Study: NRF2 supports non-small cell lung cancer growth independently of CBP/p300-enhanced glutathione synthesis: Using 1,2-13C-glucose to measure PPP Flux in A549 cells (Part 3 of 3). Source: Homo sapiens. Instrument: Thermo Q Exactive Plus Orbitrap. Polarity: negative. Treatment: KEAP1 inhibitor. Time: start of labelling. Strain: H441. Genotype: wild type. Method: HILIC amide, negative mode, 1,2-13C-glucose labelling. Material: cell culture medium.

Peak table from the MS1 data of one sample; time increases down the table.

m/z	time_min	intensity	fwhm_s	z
65.013	5.83	1.1e6	7	-
154.996	5.83	8.2e4	14	-
354.086	5.84	1.0e5	19	-
496.161	5.84	7.7e4	23	-
154.939	5.84	9.3e4	3	-
116.933	5.85	4.0e5	3	-
398.124	5.87	4.4e5	54	-
116.933	5.88	4.3e5	5	-
123.901	5.90	8.7e5	6	-
125.899	5.91	3.5e5	9	-
123.901	5.93	7.2e5	1	-
327.003	5.93	8.9e4	18	-
224.989	5.93	3.5e5	12	-
61.989	5.93	8.1e4	2	-
94.979	5.94	1.1e6	5	1
159.938	5.94	1.2e5	12	-
168.980	5.94	7.4e4	9	-
155.063	5.94	9.1e4	8	-
173.104	5.95	1.9e5	16	-
469.161	5.95	1.3e5	16	-
226.985	5.95	8.1e4	7	-
186.076	5.96	1.5e5	14	-
125.899	5.99	3.0e5	5	-
123.901	6.00	8.6e5	23	-
116.933	6.00	4.5e5	3	-
94.979	6.00	1.1e6	3	-
155.064	6.03	8.8e4	3	-
125.899	6.04	2.6e5	2	-
216.992	6.04	7.2e4	7	-
136.990	6.05	4.0e5	3	-
117.928	6.05	7.8e5	4	-
511.090	6.06	1.2e5	2	-
116.933	6.07	4.5e5	1	-
137.026	6.07	9.8e4	9	-
155.063	6.07	9.2e4	4	-
325.184	6.07	1.1e5	27	-
282.545	6.07	8.0e4	2	-
117.927	6.08	9.5e5	2	-
95.951	6.08	3.5e5	41	-
132.867	6.09	8.4e4	23	-
125.899	6.09	2.4e5	3	-
282.796	6.09	7.7e4	7	-
116.933	6.10	4.5e5	4	-
154.938	6.11	9.6e4	7	-
146.907	6.11	9.4e4	17	-
383.568	6.12	7.5e4	17	-
94.979	6.13	1.1e6	8	1
125.899	6.13	2.3e5	2	-
117.927	6.14	1.0e6	2	-
328.046	6.14	8.9e4	8	-
137.026	6.14	7.7e4	6	-
216.992	6.14	7.5e4	11	-
125.899	6.15	2.1e5	2	-
164.011	6.16	2.9e5	27	-
60.001	6.17	1.6e5	7	-
239.201	6.17	7.2e4	5	-
116.933	6.19	4.2e5	7	-
117.928	6.20	1.0e6	5	-
130.991	6.20	8.8e4	7	-
164.512	6.20	7.9e4	3	-
217.011	6.20	1.6e5	7	-
112.954	6.21	3.4e5	35	-
377.397	6.21	1.7e5	7	-
116.968	6.21	7.9e4	8	-
94.979	6.21	1.2e6	2	-
197.997	6.21	7.3e4	8	-
383.066	6.22	1.7e5	2	-
243.033	6.22	1.5e5	6	-
364.562	6.22	7.9e4	6	-
377.062	6.22	2.7e5	27	-
384.390	6.22	1.0e5	2	-
117.928	6.23	9.8e5	2	-
154.940	6.23	8.8e4	2	-
237.030	6.23	7.2e4	4	-
125.899	6.24	2.6e5	5	-
61.019	6.24	1.4e5	2	-
282.796	6.24	8.6e4	6	-
365.054	6.24	2.3e5	16	-
60.019	6.25	2.1e5	3	-
329.030	6.25	1.7e5	39	-
155.063	6.25	1.0e5	8	-
120.021	6.25	9.6e4	4	-
172.949	6.25	7.2e4	14	-
94.979	6.27	1.2e6	5	-
136.990	6.27	4.8e5	11	-
125.899	6.27	2.4e5	2	-
99.924	6.29	1.1e5	22	-
165.021	6.29	8.0e4	12	-
116.933	6.29	4.6e5	8	-
137.026	6.29	8.2e4	11	-
76.969	6.30	1.2e5	90	-
154.938	6.30	1.1e5	8	-
155.007	6.31	1.2e5	86	-
172.965	6.31	7.7e4	6	-
115.039	6.32	5.2e5	19	-
125.899	6.32	2.3e5	3	-
383.317	6.32	1.2e5	10	-
136.990	6.34	4.9e5	14	-
117.928	6.35	1.0e6	3	-
114.935	6.36	9.2e5	49	-
